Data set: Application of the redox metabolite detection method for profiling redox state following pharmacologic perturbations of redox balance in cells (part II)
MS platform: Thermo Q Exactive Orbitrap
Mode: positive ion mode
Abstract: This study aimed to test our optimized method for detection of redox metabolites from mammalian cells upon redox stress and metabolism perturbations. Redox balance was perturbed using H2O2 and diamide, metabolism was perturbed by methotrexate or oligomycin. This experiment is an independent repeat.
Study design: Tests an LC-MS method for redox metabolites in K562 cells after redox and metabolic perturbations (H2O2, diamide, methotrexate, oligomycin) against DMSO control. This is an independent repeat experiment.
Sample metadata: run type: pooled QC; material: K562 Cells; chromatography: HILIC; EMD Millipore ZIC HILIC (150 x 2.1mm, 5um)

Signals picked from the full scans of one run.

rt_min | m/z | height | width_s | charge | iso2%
9.52 | 234.076 | 2.7e5 | 9 | - | -
9.52 | 502.066 | 2.5e5 | 19 | - | -
9.52 | 195.122 | 2.5e5 | 15 | - | -
9.52 | 536.165 | 2.4e5 | 15 | - | -
9.52 | 111.074 | 2.2e5 | 11 | - | -
9.52 | 420.318 | 2.0e5 | 15 | - | -
9.52 | 480.082 | 1.9e5 | 9 | - | -
9.55 | 252.107 | 7.6e5 | 11 | - | -
9.55 | 228.195 | 1.7e5 | 11 | - | -
9.59 | 516.151 | 1.1e6 | 21 | - | -
9.59 | 538.134 | 1.0e6 | 9 | - | -
9.59 | 158.165 | 3.3e5 | 11 | - | -
9.63 | 242.076 | 1.0e6 | 17 | - | -
9.63 | 86.096 | 9.2e5 | 6 | - | -
9.66 | 367.324 | 3.9e5 | 13 | - | -
9.70 | 733.269 | 1.1e6 | 9 | - | -
9.70 | 104.107 | 9.0e5 | 11 | - | -
9.73 | 572.185 | 7.3e5 | 11 | - | -
9.73 | 166.062 | 6.5e5 | 15 | - | -
9.73 | 183.734 | 6.2e5 | 21 | - | -
9.73 | 91.784 | 4.4e5 | 13 | - | -
9.73 | 80.973 | 3.6e5 | 15 | - | -
9.77 | 538.134 | 4.1e5 | 9 | - | -
9.77 | 112.112 | 3.5e5 | 26 | - | -
9.80 | 184.416 | 5.0e5 | 11 | - | -
9.88 | 184.091 | 7.2e5 | 9 | - | -
9.88 | 116.070 | 4.9e5 | 45 | - | -
9.88 | 76.459 | 3.6e5 | 13 | - | -
9.88 | 505.019 | 3.0e5 | 13 | - | -
9.88 | 226.180 | 2.4e5 | 9 | - | -
9.88 | 76.457 | 2.2e5 | 13 | - | -
9.88 | 837.145 | 2.1e5 | 9 | - | -
9.91 | 274.068 | 5.4e5 | 11 | - | -
9.91 | 170.092 | 4.3e5 | 13 | - | -
9.91 | 74.024 | 3.8e5 | 11 | - | -
9.95 | 116.034 | 1.0e6 | 13 | - | -
9.95 | 505.030 | 9.5e5 | 11 | - | -
9.95 | 376.026 | 5.6e5 | 15 | - | -
9.95 | 430.037 | 2.6e5 | 13 | - | -
9.95 | 126.266 | 2.2e5 | 13 | - | -
9.98 | 505.107 | 8.2e5 | 13 | - | -
9.98 | 716.154 | 3.5e5 | 9 | - | -
9.98 | 356.279 | 2.4e5 | 491 | - | -
9.98 | 79.021 | 2.1e5 | 91 | - | -
9.98 | 611.100 | 2.1e5 | 11 | - | -
10.02 | 448.047 | 8.5e5 | 15 | 1 | -
10.02 | 131.118 | 6.5e5 | 9 | - | -
10.02 | 738.086 | 4.3e5 | 6 | - | -
10.02 | 420.331 | 3.9e5 | 315 | - | -
10.02 | 184.099 | 2.7e5 | 9 | - | -
10.02 | 378.070 | 2.2e5 | 11 | - | -
10.02 | 609.116 | 1.3e5 | 11 | - | -
10.02 | 462.145 | 1.2e5 | 9 | - | -
10.05 | 105.110 | 9.7e5 | 9 | - | -
10.05 | 522.135 | 9.5e5 | 11 | - | -
10.05 | 310.112 | 4.4e5 | 15 | - | -
10.05 | 927.139 | 4.1e5 | 9 | - | -
10.05 | 431.072 | 2.6e5 | 9 | - | -
10.05 | 417.090 | 1.9e5 | 9 | - | -
10.05 | 245.060 | 1.8e5 | 9 | - | -
10.05 | 184.028 | 1.4e5 | 9 | - | -
10.05 | 315.142 | 1.3e5 | 9 | - | -
10.09 | 212.053 | 7.0e5 | 9 | - | -
10.09 | 149.023 | 6.1e5 | 497 | - | -
10.09 | 639.071 | 4.6e5 | 13 | - | -
10.09 | 348.069 | 4.1e5 | 28 | - | -
10.09 | 275.052 | 2.9e5 | 13 | - | -
10.09 | 102.128 | 2.9e5 | 56 | - | -
10.09 | 850.106 | 2.8e5 | 9 | - | -
10.09 | 212.029 | 2.6e5 | 11 | - | -
10.09 | 544.121 | 2.5e5 | 11 | - | -
10.09 | 88.076 | 2.3e5 | 180 | - | -
10.09 | 187.126 | 1.7e5 | 541 | - | -
10.09 | 234.184 | 1.1e5 | 9 | - | -
10.09 | 133.074 | 9.4e4 | 9 | - | -
10.09 | 101.059 | 5.6e4 | 11 | - | -
10.13 | 216.014 | 1.0e6 | 17 | - | -
10.13 | 234.024 | 8.9e5 | 17 | - | -
10.13 | 845.148 | 6.0e5 | 9 | 1 | -
10.13 | 606.144 | 6.0e5 | 11 | - | -
10.13 | 194.032 | 5.8e5 | 13 | - | -
10.13 | 656.096 | 5.4e5 | 11 | - | -
10.13 | 343.112 | 5.3e5 | 9 | - | -
10.13 | 195.016 | 5.2e5 | 11 | - | -
10.13 | 290.020 | 4.5e5 | 11 | - | -
10.13 | 325.101 | 4.2e5 | 11 | - | -
10.13 | 325.042 | 4.1e5 | 11 | - | -
10.13 | 90.055 | 4.0e5 | 19 | - | -
10.13 | 300.083 | 3.6e5 | 11 | - | -
10.13 | 184.057 | 3.4e5 | 15 | - | -
10.13 | 112.050 | 3.2e5 | 17 | - | -
10.13 | 257.041 | 2.9e5 | 17 | - | -
10.13 | 625.114 | 2.8e5 | 15 | - | -
10.13 | 867.129 | 2.7e5 | 9 | - | -
10.13 | 377.097 | 2.6e5 | 11 | - | -
10.13 | 122.995 | 2.5e5 | 9 | - | -
10.13 | 315.058 | 2.3e5 | 13 | - | -
10.13 | 292.102 | 2.0e5 | 22 | - | -
10.13 | 146.980 | 1.8e5 | 152 | - | -
10.13 | 123.979 | 1.6e5 | 11 | - | -
